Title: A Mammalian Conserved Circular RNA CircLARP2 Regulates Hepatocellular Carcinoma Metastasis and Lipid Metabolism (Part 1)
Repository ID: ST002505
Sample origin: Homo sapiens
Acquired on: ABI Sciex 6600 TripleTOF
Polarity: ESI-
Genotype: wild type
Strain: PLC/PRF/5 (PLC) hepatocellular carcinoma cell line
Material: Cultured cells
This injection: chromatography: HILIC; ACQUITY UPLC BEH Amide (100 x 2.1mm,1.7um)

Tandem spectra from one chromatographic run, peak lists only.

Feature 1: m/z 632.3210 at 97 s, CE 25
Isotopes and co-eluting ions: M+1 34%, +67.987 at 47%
BEGIN PEAKS
> 112.9851 (999)
> 161.1128 (170)
> 215.9847 (259)
> 304.9176 (192)
> 492.6971 (174)
END PEAKS

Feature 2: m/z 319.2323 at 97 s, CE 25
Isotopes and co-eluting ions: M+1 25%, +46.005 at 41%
BEGIN PEAKS
> 136.8941 (65)
> 146.9609 (69)
> 174.9557 (204)
> 189.0098 (41)
> 221.1666 (43)
> 231.7318 (40)
> 233.7377 (50)
> 319.2329 (999)
END PEAKS

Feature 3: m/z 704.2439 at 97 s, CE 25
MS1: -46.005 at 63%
BEGIN PEAKS
> 112.9849 (483)
> 128.0533 (255)
> 276.0319 (227)
> 303.2357 (889)
> 308.3813 (241)
> 499.6829 (256)
> 500.2812 (999)
> 638.5977 (274)
> 693.8568 (266)
END PEAKS

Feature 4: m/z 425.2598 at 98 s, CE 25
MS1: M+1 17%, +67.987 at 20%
BEGIN PEAKS
> 174.9557 (98)
> 214.9443 (55)
> 278.9134 (23)
> 288.9370 (73)
> 304.0026 (24)
> 316.9955 (24)
> 317.0383 (22)
> 425.2593 (999)
END PEAKS

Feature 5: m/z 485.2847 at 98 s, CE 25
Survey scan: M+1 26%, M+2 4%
BEGIN PEAKS
> 163.1703 (5)
> 213.7763 (15)
> 302.9377 (7)
> 485.2849 (999)
END PEAKS

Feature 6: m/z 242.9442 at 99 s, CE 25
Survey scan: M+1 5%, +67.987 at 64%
BEGIN PEAKS
> 146.9608 (265)
> 174.9560 (999)
END PEAKS

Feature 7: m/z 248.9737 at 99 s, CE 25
BEGIN PEAKS
> 112.9849 (840)
> 180.9120 (137)
> 180.9236 (65)
> 248.9740 (999)
END PEAKS

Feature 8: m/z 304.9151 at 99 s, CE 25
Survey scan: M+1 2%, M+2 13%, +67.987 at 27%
BEGIN PEAKS
> 146.9608 (182)
> 174.9559 (999)
END PEAKS

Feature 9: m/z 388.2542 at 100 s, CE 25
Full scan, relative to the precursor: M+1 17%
BEGIN PEAKS
> 76.6335 (11)
> 89.9614 (10)
> 174.9564 (57)
> 216.5412 (16)
> 388.2543 (999)
END PEAKS

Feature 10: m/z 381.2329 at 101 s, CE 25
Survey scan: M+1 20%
BEGIN PEAKS
> 99.9244 (22)
> 174.9561 (35)
> 214.0809 (68)
> 381.2340 (999)
END PEAKS

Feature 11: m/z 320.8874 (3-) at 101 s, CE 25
BEGIN PEAKS
> 146.9612 (95)
> 174.9560 (999)
> 190.9294 (41)
> 214.5730 (45)
> 214.5937 (47)
END PEAKS

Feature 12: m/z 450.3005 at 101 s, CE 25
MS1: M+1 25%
BEGIN PEAKS
> 78.9582 (68)
> 95.0508 (30)
> 174.9553 (55)
> 224.0690 (198)
> 253.2184 (337)
> 450.3029 (999)
END PEAKS

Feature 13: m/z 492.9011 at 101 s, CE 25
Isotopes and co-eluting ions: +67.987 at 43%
BEGIN PEAKS
> 114.0839 (141)
> 174.9556 (347)
> 216.2222 (166)
> 216.2414 (157)
> 267.2344 (495)
> 268.2378 (999)
> 288.9386 (800)
> 340.2322 (144)
> 392.4818 (150)
> 425.2611 (370)
END PEAKS

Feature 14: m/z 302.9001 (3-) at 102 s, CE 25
BEGIN PEAKS
> 95.6630 (98)
> 103.8406 (101)
> 138.7989 (99)
> 166.9239 (999)
> 174.9557 (168)
> 237.3648 (96)
> 248.9275 (130)
> 320.6475 (107)
END PEAKS

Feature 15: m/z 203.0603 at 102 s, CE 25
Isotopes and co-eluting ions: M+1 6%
BEGIN PEAKS
> 114.9378 (83)
> 118.9656 (101)
> 156.9987 (99)
> 158.9983 (51)
> 161.0130 (999)
> 203.0605 (213)
END PEAKS

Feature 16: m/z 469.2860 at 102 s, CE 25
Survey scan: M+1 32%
BEGIN PEAKS
> 112.9850 (178)
> 170.1038 (38)
> 180.9734 (51)
> 215.9104 (45)
> 227.2468 (41)
> 469.2866 (999)
END PEAKS

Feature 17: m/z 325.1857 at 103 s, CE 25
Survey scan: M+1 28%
BEGIN PEAKS
> 93.9519 (56)
> 104.9530 (69)
> 126.9039 (55)
> 146.9598 (87)
> 174.9553 (114)
> 188.9489 (74)
> 189.0077 (183)
> 217.9345 (56)
> 283.7303 (51)
> 325.1844 (999)
END PEAKS

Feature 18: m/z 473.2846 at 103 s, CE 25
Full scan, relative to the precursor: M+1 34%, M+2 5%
BEGIN PEAKS
> 250.8182 (5)
> 268.8847 (7)
> 278.9157 (6)
> 301.9456 (6)
> 305.2492 (6)
> 473.2846 (999)
END PEAKS

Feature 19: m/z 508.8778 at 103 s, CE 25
BEGIN PEAKS
> 152.9959 (131)
> 174.9559 (511)
> 214.2386 (89)
> 281.2498 (983)
> 301.9064 (45)
> 304.9146 (999)
> 449.3163 (63)
END PEAKS

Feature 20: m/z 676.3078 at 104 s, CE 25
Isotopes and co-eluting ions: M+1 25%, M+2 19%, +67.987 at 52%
BEGIN PEAKS
> 112.9850 (999)
> 133.8980 (76)
> 215.0189 (144)
> 572.9076 (79)
> 575.9692 (89)
END PEAKS

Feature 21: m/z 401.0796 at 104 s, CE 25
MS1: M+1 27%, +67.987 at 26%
BEGIN PEAKS
> 79.8989 (146)
> 112.9850 (879)
> 114.0260 (150)
> 264.9384 (192)
> 313.0995 (460)
> 331.1103 (999)
> 333.0027 (153)
> 357.0910 (849)
END PEAKS

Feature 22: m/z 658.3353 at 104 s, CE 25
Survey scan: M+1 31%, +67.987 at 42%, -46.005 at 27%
BEGIN PEAKS
> 112.9850 (999)
> 439.3636 (119)
> 439.4369 (132)
> 540.4763 (113)
END PEAKS

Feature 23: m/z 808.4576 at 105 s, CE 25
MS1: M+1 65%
BEGIN PEAKS
> 102.9556 (358)
> 131.9073 (254)
> 214.0350 (878)
> 247.9350 (251)
> 255.2343 (608)
> 311.1625 (756)
> 317.0749 (266)
> 400.6716 (268)
> 749.3847 (476)
> 808.4575 (999)
END PEAKS

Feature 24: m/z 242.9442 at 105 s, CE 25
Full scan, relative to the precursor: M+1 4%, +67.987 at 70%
BEGIN PEAKS
> 146.9608 (287)
> 174.9559 (999)
END PEAKS

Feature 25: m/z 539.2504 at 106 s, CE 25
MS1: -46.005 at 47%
BEGIN PEAKS
> 79.0323 (296)
> 161.0453 (497)
> 174.9537 (306)
> 217.9496 (374)
> 225.0500 (296)
> 355.3206 (283)
> 493.2459 (999)
END PEAKS

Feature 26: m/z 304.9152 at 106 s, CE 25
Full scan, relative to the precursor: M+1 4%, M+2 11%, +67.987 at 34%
BEGIN PEAKS
> 146.9608 (169)
> 174.9559 (999)
END PEAKS

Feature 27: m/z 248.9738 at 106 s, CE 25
BEGIN PEAKS
> 112.9849 (767)
> 180.9122 (146)
> 180.9237 (62)
> 248.9740 (999)
END PEAKS

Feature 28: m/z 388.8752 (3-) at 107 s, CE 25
BEGIN PEAKS
> 84.6911 (116)
> 112.5864 (127)
> 151.4507 (125)
> 174.9561 (999)
> 197.9583 (124)
> 213.9647 (438)
> 276.8984 (205)
> 320.8914 (139)
> 321.2127 (401)
> 632.5163 (137)
END PEAKS

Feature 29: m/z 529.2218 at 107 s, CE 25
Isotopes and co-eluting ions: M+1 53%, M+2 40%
BEGIN PEAKS
> 116.0461 (444)
> 214.0609 (999)
> 279.0987 (418)
> 332.2715 (520)
> 356.8640 (451)
> 357.2332 (566)
> 392.8995 (654)
END PEAKS

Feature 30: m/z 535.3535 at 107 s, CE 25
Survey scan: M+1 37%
BEGIN PEAKS
> 126.0083 (120)
> 252.2911 (123)
> 301.9492 (275)
> 307.2668 (442)
> 370.0882 (114)
> 475.3322 (999)
END PEAKS

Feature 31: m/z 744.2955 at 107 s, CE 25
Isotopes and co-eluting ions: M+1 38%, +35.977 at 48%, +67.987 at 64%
BEGIN PEAKS
> 85.0770 (136)
> 102.9569 (141)
> 112.9850 (999)
> 180.9719 (172)
> 215.9399 (238)
> 354.2378 (137)
> 372.3977 (136)
> 402.9006 (145)
> 660.5345 (159)
END PEAKS

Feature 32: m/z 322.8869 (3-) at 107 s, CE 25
BEGIN PEAKS
> 102.9560 (264)
> 135.4276 (175)
> 174.9560 (899)
> 186.9298 (586)
> 215.9434 (249)
> 254.9239 (999)
> 255.2339 (544)
> 279.2443 (197)
> 595.7737 (169)
> 856.9540 (169)
END PEAKS

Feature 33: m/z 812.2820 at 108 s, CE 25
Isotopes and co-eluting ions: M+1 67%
BEGIN PEAKS
> 112.9848 (999)
> 194.0979 (289)
> 248.9606 (387)
> 626.5707 (249)
END PEAKS

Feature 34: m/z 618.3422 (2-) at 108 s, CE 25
BEGIN PEAKS
> 96.9594 (999)
> 96.9686 (799)
> 112.2942 (332)
> 178.5264 (378)
> 214.5877 (505)
> 214.6072 (476)
> 253.4729 (393)
> 278.9150 (665)
> 305.2478 (713)
> 558.3232 (532)
END PEAKS

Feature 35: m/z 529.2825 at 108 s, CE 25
BEGIN PEAKS
> 109.9205 (875)
> 270.3221 (978)
> 281.2485 (999)
> 282.7344 (975)
END PEAKS

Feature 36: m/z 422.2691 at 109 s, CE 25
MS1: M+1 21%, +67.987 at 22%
BEGIN PEAKS
> 78.9585 (53)
> 174.9559 (39)
> 196.0378 (261)
> 218.9828 (66)
> 290.2612 (130)
> 422.2692 (999)
END PEAKS

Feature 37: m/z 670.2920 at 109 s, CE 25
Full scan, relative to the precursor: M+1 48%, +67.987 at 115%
BEGIN PEAKS
> 146.9608 (213)
> 174.9559 (999)
> 253.7682 (74)
> 301.9489 (146)
END PEAKS

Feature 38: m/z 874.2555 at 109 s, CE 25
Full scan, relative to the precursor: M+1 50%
BEGIN PEAKS
> 174.9568 (999)
> 242.9443 (686)
> 260.7138 (205)
> 310.9281 (210)
> 326.0751 (200)
> 444.2116 (246)
> 658.9696 (219)
> 821.2114 (232)
END PEAKS

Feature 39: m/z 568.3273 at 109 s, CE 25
BEGIN PEAKS
> 255.2339 (999)
> 270.0771 (75)
> 281.2494 (580)
> 282.2531 (604)
> 283.2560 (580)
> 506.3292 (62)
> 507.3334 (69)
> 508.3247 (572)
END PEAKS

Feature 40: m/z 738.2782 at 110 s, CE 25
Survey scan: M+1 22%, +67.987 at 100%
BEGIN PEAKS
> 146.9608 (76)
> 174.9559 (999)
> 200.7651 (51)
> 216.2549 (55)
> 242.9439 (135)
> 721.2806 (52)
END PEAKS

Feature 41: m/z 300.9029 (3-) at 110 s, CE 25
BEGIN PEAKS
> 136.9328 (65)
> 164.9270 (999)
> 174.9555 (174)
> 186.9399 (63)
> 217.0724 (60)
> 232.9167 (76)
> 255.2347 (141)
> 272.8566 (55)
> 551.5263 (52)
> 563.2891 (54)
END PEAKS

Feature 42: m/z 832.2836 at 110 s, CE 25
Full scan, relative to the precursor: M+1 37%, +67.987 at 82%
BEGIN PEAKS
> 174.9558 (999)
> 242.9445 (287)
> 599.9276 (78)
> 700.1370 (84)
END PEAKS

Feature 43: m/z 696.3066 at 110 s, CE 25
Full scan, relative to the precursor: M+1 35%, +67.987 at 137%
BEGIN PEAKS
> 108.1378 (50)
> 146.9605 (240)
> 174.9560 (999)
> 301.9483 (105)
> 426.2450 (55)
> 517.4332 (44)
> 541.6984 (55)
> 561.1797 (57)
END PEAKS

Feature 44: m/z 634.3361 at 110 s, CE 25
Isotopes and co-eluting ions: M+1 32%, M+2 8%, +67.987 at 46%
BEGIN PEAKS
> 112.9849 (999)
> 281.2495 (46)
END PEAKS

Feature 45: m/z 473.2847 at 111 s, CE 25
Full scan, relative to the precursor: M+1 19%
BEGIN PEAKS
> 174.9558 (28)
> 214.2326 (19)
> 409.8490 (22)
> 473.2847 (999)
END PEAKS

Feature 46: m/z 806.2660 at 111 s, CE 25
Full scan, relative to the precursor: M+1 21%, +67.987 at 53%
BEGIN PEAKS
> 174.9560 (999)
> 214.8711 (119)
> 242.9436 (317)
> 255.1626 (52)
> 386.1761 (53)
END PEAKS

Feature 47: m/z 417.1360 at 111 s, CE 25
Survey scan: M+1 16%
BEGIN PEAKS
> 88.9432 (24)
> 170.9470 (27)
> 220.8330 (24)
> 221.2738 (25)
> 280.9194 (45)
> 281.2498 (136)
> 301.9488 (52)
> 302.9393 (36)
> 373.1472 (43)
> 417.1371 (999)
END PEAKS

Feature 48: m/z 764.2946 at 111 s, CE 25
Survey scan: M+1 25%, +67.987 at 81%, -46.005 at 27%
BEGIN PEAKS
> 87.8628 (49)
> 146.9606 (68)
> 150.0363 (50)
> 174.9562 (999)
> 238.8932 (66)
> 242.9441 (114)
> 708.0164 (56)
END PEAKS

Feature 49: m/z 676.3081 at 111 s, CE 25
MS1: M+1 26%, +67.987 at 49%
BEGIN PEAKS
> 112.9850 (999)
> 180.9730 (84)
END PEAKS

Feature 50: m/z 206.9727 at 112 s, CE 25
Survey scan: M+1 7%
BEGIN PEAKS
> 118.9924 (135)
> 162.9826 (999)
> 206.9731 (533)
END PEAKS

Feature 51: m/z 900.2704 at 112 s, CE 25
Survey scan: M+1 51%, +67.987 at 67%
BEGIN PEAKS
> 80.1155 (143)
> 174.9561 (999)
> 242.9449 (566)
> 261.1917 (146)
END PEAKS

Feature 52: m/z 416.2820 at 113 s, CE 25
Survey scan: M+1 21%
BEGIN PEAKS
> 99.3310 (998)
> 194.4021 (776)
> 280.9227 (999)
END PEAKS

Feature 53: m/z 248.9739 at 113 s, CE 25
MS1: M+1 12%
BEGIN PEAKS
> 112.9849 (544)
> 180.9120 (86)
> 180.9230 (44)
> 213.7766 (25)
> 248.9740 (999)
END PEAKS

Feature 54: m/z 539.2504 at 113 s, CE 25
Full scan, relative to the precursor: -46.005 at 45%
BEGIN PEAKS
> 77.0784 (207)
> 159.1816 (262)
> 178.2259 (235)
> 215.9591 (390)
> 225.0487 (235)
> 255.2343 (808)
> 480.3091 (746)
> 493.2461 (999)
> 503.5956 (283)
END PEAKS

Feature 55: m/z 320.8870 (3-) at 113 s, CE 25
BEGIN PEAKS
> 82.3691 (43)
> 146.9614 (101)
> 174.9560 (999)
> 214.9661 (99)
> 302.9363 (44)
> 491.6864 (45)
END PEAKS

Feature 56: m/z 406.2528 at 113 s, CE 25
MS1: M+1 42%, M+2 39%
BEGIN PEAKS
> 115.8273 (999)
> 209.6421 (927)
END PEAKS

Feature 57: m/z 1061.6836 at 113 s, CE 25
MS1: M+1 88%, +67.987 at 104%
BEGIN PEAKS
> 168.9693 (163)
> 228.2333 (214)
> 255.2350 (525)
> 281.2497 (824)
> 335.7658 (181)
> 476.9347 (234)
> 480.3102 (915)
> 506.3271 (999)
> 568.8283 (187)
> 675.0269 (180)
END PEAKS

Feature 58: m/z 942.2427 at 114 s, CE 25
BEGIN PEAKS
> 174.9560 (999)
> 216.1958 (266)
> 242.9448 (863)
> 301.9472 (233)
> 385.9408 (211)
END PEAKS

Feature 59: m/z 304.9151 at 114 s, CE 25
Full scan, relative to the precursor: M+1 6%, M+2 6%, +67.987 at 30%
BEGIN PEAKS
> 146.9608 (179)
> 174.9559 (999)
END PEAKS

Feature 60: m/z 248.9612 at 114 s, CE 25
BEGIN PEAKS
> 112.9849 (999)
> 180.9119 (141)
> 180.9230 (92)
END PEAKS

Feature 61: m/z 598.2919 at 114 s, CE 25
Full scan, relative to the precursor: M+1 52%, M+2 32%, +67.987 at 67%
BEGIN PEAKS
> 102.9561 (999)
> 120.1056 (223)
> 182.0318 (188)
> 294.2697 (185)
> 305.2493 (241)
END PEAKS

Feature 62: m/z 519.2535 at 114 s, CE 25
BEGIN PEAKS
> 150.1849 (328)
> 214.0787 (999)
> 214.1001 (347)
> 514.8062 (365)
END PEAKS

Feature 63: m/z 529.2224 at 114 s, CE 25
BEGIN PEAKS
> 139.1681 (274)
> 176.8744 (253)
> 331.2662 (370)
> 332.2697 (999)
> 509.8369 (281)
END PEAKS

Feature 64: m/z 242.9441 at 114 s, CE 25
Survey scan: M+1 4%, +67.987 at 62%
BEGIN PEAKS
> 146.9608 (285)
> 174.9559 (999)
END PEAKS

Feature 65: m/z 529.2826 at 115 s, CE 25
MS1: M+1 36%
BEGIN PEAKS
> 98.1163 (262)
> 213.9866 (517)
> 214.0105 (616)
> 301.9478 (327)
> 332.2703 (999)
END PEAKS

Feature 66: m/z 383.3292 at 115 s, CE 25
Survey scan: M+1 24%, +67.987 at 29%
BEGIN PEAKS
> 118.0533 (19)
> 145.0978 (40)
> 178.9485 (28)
> 222.9579 (17)
> 342.9020 (21)
> 345.9360 (20)
> 383.3297 (999)
END PEAKS

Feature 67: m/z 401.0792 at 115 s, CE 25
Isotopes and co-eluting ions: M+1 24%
BEGIN PEAKS
> 82.8736 (184)
> 112.9849 (566)
> 313.0999 (664)
> 331.1105 (985)
> 357.0909 (999)
END PEAKS

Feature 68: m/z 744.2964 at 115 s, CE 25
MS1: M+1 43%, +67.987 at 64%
BEGIN PEAKS
> 90.0292 (64)
> 112.9850 (999)
> 174.9559 (81)
> 180.9730 (109)
> 250.2002 (64)
> 298.0012 (65)
> 338.2758 (67)
> 519.4471 (58)
> 630.2409 (61)
END PEAKS

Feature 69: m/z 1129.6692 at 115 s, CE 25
BEGIN PEAKS
> 112.9849 (999)
> 113.1155 (127)
> 118.0025 (112)
> 775.3620 (117)
> 940.6780 (145)
END PEAKS

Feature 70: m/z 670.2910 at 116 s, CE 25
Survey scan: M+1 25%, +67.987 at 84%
BEGIN PEAKS
> 146.9606 (279)
> 174.9562 (999)
> 301.9496 (129)
> 327.7625 (62)
> 529.7230 (78)
> 616.5590 (78)
> 617.4750 (116)
END PEAKS

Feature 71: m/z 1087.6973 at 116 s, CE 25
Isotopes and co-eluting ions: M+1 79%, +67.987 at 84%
BEGIN PEAKS
> 281.2492 (454)
> 293.8813 (69)
> 301.9055 (130)
> 374.6560 (69)
> 506.3268 (999)
END PEAKS

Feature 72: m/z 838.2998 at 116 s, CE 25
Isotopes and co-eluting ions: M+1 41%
BEGIN PEAKS
> 112.9849 (999)
> 180.9725 (224)
> 213.8871 (181)
> 213.9102 (166)
> 248.9616 (231)
> 512.9041 (116)
END PEAKS

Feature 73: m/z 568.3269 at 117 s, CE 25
BEGIN PEAKS
> 224.0698 (64)
> 225.0731 (59)
> 255.2342 (155)
> 281.2496 (551)
> 282.2527 (629)
> 283.2561 (662)
> 506.3293 (82)
> 507.3295 (132)
> 508.3331 (999)
> 522.2531 (75)
END PEAKS

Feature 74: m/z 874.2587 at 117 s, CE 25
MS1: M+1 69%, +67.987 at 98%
BEGIN PEAKS
> 113.9090 (196)
> 142.1514 (202)
> 150.9051 (231)
> 174.9570 (999)
> 242.9442 (217)
> 273.7941 (215)
> 277.0027 (196)
> 437.9720 (194)
END PEAKS

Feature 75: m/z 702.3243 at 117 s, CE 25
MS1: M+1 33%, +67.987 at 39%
BEGIN PEAKS
> 112.9850 (999)
> 180.9731 (78)
END PEAKS

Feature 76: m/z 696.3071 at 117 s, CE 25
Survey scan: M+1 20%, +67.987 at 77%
BEGIN PEAKS
> 146.9609 (238)
> 174.9561 (999)
> 214.2381 (66)
END PEAKS

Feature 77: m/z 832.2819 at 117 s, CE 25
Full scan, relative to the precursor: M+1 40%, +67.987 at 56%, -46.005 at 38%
BEGIN PEAKS
> 174.9560 (999)
> 242.9444 (396)
> 547.2005 (52)
> 783.2703 (49)
END PEAKS

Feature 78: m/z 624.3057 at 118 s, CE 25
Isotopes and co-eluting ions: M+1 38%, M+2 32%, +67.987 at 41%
BEGIN PEAKS
> 102.9560 (999)
> 301.9017 (177)
> 423.8991 (115)
> 531.6514 (116)
END PEAKS

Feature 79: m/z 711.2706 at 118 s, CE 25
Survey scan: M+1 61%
BEGIN PEAKS
> 95.4204 (418)
> 280.4090 (407)
> 342.0075 (877)
> 606.2488 (727)
> 651.2465 (999)
END PEAKS

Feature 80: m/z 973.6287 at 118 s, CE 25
BEGIN PEAKS
> 112.9849 (192)
> 128.8557 (127)
> 181.9461 (153)
> 255.2340 (993)
> 281.2491 (341)
> 452.2812 (999)
> 478.2967 (263)
> 572.0492 (157)
> 722.2673 (133)
> 943.1002 (134)
END PEAKS

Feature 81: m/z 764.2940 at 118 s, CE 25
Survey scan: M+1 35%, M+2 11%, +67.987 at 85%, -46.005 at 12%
BEGIN PEAKS
> 146.9610 (74)
> 174.9559 (999)
> 242.9454 (90)
> 301.9023 (51)
END PEAKS

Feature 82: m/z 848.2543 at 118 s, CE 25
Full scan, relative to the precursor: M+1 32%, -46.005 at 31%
BEGIN PEAKS
> 112.3016 (249)
> 112.9847 (353)
> 113.3237 (267)
> 115.3195 (279)
> 174.9563 (999)
> 213.8446 (824)
END PEAKS

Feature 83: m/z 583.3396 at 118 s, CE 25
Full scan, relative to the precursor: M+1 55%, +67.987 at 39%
BEGIN PEAKS
> 117.9490 (523)
> 174.9566 (999)
> 195.9997 (549)
> 242.8409 (580)
> 242.9444 (686)
> 248.9183 (484)
> 537.2375 (908)
END PEAKS

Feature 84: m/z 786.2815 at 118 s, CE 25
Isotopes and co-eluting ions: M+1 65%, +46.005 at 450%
BEGIN PEAKS
> 92.9593 (154)
> 112.9849 (999)
> 174.9554 (242)
> 279.7350 (163)
> 393.1373 (167)
> 670.2117 (183)
END PEAKS

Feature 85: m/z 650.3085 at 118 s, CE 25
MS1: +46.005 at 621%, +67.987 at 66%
BEGIN PEAKS
> 128.9591 (999)
> 187.0978 (688)
> 192.1815 (412)
> 255.2321 (346)
> 281.2483 (372)
> 301.9065 (743)
> 325.9933 (356)
> 536.2304 (572)
END PEAKS

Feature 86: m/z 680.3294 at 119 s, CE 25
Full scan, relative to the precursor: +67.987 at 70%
BEGIN PEAKS
> 115.9201 (280)
> 130.9833 (282)
> 158.9780 (999)
> 381.8010 (127)
> 586.3423 (144)
END PEAKS

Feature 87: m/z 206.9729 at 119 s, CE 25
BEGIN PEAKS
> 118.9924 (141)
> 162.9826 (999)
> 206.9731 (535)
END PEAKS

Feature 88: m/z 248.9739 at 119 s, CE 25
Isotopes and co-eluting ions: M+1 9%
BEGIN PEAKS
> 112.9849 (507)
> 180.9121 (80)
> 180.9234 (39)
> 248.9740 (999)
END PEAKS

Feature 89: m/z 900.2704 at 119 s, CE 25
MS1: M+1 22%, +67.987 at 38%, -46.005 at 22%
BEGIN PEAKS
> 158.9359 (95)
> 174.9557 (999)
> 242.9433 (625)
> 246.2507 (95)
> 280.8700 (98)
> 310.9337 (134)
> 498.2362 (116)
> 547.2042 (165)
> 645.1760 (87)
END PEAKS

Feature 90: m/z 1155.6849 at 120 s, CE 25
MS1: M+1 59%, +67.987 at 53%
BEGIN PEAKS
> 112.9849 (999)
> 201.0470 (93)
> 213.7584 (202)
> 506.3299 (126)
> 508.7134 (96)
> 754.0343 (114)
END PEAKS

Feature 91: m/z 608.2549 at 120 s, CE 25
BEGIN PEAKS
> 92.1292 (106)
> 98.0368 (106)
> 112.9848 (999)
> 196.0375 (156)
> 214.8814 (179)
> 298.0026 (431)
> 401.1817 (122)
> 516.2429 (150)
> 555.3834 (119)
> 562.2444 (827)
END PEAKS

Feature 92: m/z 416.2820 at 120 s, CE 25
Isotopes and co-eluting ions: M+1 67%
BEGIN PEAKS
> 84.1083 (317)
> 184.8623 (326)
> 213.9087 (999)
> 276.0806 (343)
END PEAKS

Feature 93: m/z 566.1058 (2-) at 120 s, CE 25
BEGIN PEAKS
> 224.0695 (56)
> 281.2495 (634)
> 506.3270 (999)
END PEAKS

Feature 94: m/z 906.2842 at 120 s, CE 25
BEGIN PEAKS
> 112.9851 (999)
> 162.0333 (184)
> 178.8009 (159)
> 180.9732 (320)
> 214.9313 (295)
> 248.9626 (479)
> 284.1353 (174)
> 308.9155 (171)
> 439.5402 (182)
> 571.1093 (181)
END PEAKS

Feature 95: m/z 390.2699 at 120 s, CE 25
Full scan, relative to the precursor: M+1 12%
BEGIN PEAKS
> 130.8487 (11)
> 174.9565 (30)
> 191.9461 (13)
> 270.0764 (12)
> 301.9536 (21)
> 305.3562 (11)
> 390.2698 (999)
END PEAKS

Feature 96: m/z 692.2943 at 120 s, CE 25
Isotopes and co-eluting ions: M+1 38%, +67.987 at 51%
BEGIN PEAKS
> 102.9562 (999)
> 112.9847 (219)
> 120.9488 (119)
> 174.9565 (115)
> 198.7988 (103)
> 258.9797 (102)
> 301.9029 (195)
> 325.9969 (115)
> 347.1058 (137)
> 411.2094 (148)
END PEAKS

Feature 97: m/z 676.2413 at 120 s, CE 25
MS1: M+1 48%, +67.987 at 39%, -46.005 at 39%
BEGIN PEAKS
> 112.9849 (703)
> 174.9554 (329)
> 215.0437 (268)
> 279.9933 (164)
> 281.2494 (238)
> 298.0018 (336)
> 325.9983 (437)
> 380.0570 (155)
> 411.2052 (217)
> 562.2471 (999)
END PEAKS

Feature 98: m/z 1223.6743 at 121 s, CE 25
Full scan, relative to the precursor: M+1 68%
BEGIN PEAKS
> 86.0643 (136)
> 112.9850 (999)
> 157.8345 (156)
> 213.9533 (507)
> 233.1968 (144)
> 301.9439 (165)
> 560.3232 (173)
> 842.7420 (232)
> 989.8950 (163)
END PEAKS

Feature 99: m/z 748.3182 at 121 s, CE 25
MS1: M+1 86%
BEGIN PEAKS
> 158.9778 (999)
> 226.9667 (284)
> 406.5039 (220)
END PEAKS

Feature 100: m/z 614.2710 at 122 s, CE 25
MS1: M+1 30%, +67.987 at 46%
BEGIN PEAKS
> 77.9086 (63)
> 122.9378 (66)
> 149.9823 (79)
> 196.0371 (152)
> 207.9963 (74)
> 213.9626 (153)
> 281.2497 (757)
> 478.2953 (999)
> 546.2760 (224)
END PEAKS

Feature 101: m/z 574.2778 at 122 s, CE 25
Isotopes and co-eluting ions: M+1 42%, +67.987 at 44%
BEGIN PEAKS
> 140.1056 (41)
> 242.0463 (50)
> 262.9297 (44)
> 281.2493 (999)
> 281.2814 (59)
> 299.3519 (48)
> 301.9485 (79)
> 506.2859 (241)
END PEAKS

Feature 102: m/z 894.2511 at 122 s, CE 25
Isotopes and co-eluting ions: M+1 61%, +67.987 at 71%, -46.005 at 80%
BEGIN PEAKS
> 174.9562 (999)
> 211.0011 (464)
> 304.9154 (783)
> 405.1843 (514)
> 473.1398 (519)
END PEAKS

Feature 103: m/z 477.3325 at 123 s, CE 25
BEGIN PEAKS
> 269.0065 (47)
> 281.2494 (836)
> 281.2821 (60)
> 409.2783 (75)
> 409.3448 (999)
END PEAKS

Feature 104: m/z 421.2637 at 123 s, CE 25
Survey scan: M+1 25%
BEGIN PEAKS
> 148.9569 (80)
> 159.8763 (47)
> 180.9057 (42)
> 214.0203 (38)
> 215.9827 (40)
> 216.9453 (231)
> 235.1571 (46)
> 284.9316 (104)
> 421.2649 (999)
END PEAKS

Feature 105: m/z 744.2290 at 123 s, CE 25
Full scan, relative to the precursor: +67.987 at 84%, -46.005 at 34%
BEGIN PEAKS
> 112.9851 (334)
> 174.9560 (473)
> 214.0949 (346)
> 214.1153 (357)
> 304.9395 (428)
> 372.9233 (282)
> 409.1573 (280)
> 562.2493 (999)
> 569.4235 (274)
> 630.2346 (447)
END PEAKS

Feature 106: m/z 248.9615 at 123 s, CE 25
BEGIN PEAKS
> 112.9850 (999)
> 180.9118 (143)
> 180.9233 (97)
END PEAKS

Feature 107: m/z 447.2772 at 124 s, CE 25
BEGIN PEAKS
> 146.9600 (53)
> 174.9558 (999)
> 215.0128 (89)
> 242.9445 (328)
END PEAKS

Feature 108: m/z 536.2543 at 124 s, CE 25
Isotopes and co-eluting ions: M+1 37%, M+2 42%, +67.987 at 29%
BEGIN PEAKS
> 115.9296 (72)
> 196.0383 (146)
> 213.9554 (239)
> 267.9625 (81)
> 281.2495 (999)
> 419.1509 (86)
> 478.2964 (639)
> 536.2485 (375)
END PEAKS

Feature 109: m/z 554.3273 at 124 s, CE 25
BEGIN PEAKS
> 81.0864 (59)
> 182.9597 (59)
> 224.0701 (93)
> 269.2500 (999)
> 304.9148 (62)
> 357.2823 (551)
> 454.9215 (69)
> 488.2000 (60)
> 494.3288 (801)
> 554.3279 (87)
END PEAKS

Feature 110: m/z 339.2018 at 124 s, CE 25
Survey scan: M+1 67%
BEGIN PEAKS
> 81.2581 (77)
> 112.9504 (79)
> 122.1763 (82)
> 179.4008 (72)
> 339.2006 (999)
END PEAKS

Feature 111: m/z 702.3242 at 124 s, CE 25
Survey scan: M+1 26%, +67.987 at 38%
BEGIN PEAKS
> 80.9862 (45)
> 106.9287 (44)
> 112.9849 (999)
> 180.9731 (108)
END PEAKS

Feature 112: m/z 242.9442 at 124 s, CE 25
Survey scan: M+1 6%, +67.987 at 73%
BEGIN PEAKS
> 146.9607 (279)
> 174.9559 (999)
END PEAKS

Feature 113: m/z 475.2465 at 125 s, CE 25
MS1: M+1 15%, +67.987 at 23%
BEGIN PEAKS
> 110.9849 (50)
> 167.0116 (181)
> 227.2816 (41)
> 407.2576 (999)
END PEAKS

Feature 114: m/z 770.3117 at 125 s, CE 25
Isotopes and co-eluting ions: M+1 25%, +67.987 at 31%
BEGIN PEAKS
> 112.9847 (999)
> 115.9185 (94)
> 130.0193 (126)
> 251.0215 (112)
> 624.4753 (124)
END PEAKS

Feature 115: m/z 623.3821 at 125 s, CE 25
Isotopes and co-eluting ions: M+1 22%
BEGIN PEAKS
> 135.5221 (999)
> 216.2118 (959)
> 239.9684 (948)
END PEAKS

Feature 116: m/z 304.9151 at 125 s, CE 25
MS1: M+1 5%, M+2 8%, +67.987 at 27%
BEGIN PEAKS
> 146.9608 (171)
> 174.9559 (999)
END PEAKS

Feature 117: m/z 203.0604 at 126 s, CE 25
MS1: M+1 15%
BEGIN PEAKS
> 114.9379 (95)
> 118.9657 (67)
> 156.9988 (83)
> 158.9976 (42)
> 161.0129 (999)
> 203.0606 (211)
END PEAKS

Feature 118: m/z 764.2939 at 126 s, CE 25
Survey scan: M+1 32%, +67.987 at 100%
BEGIN PEAKS
> 99.0576 (139)
> 174.9560 (999)
> 255.7271 (151)
> 375.3937 (150)
END PEAKS
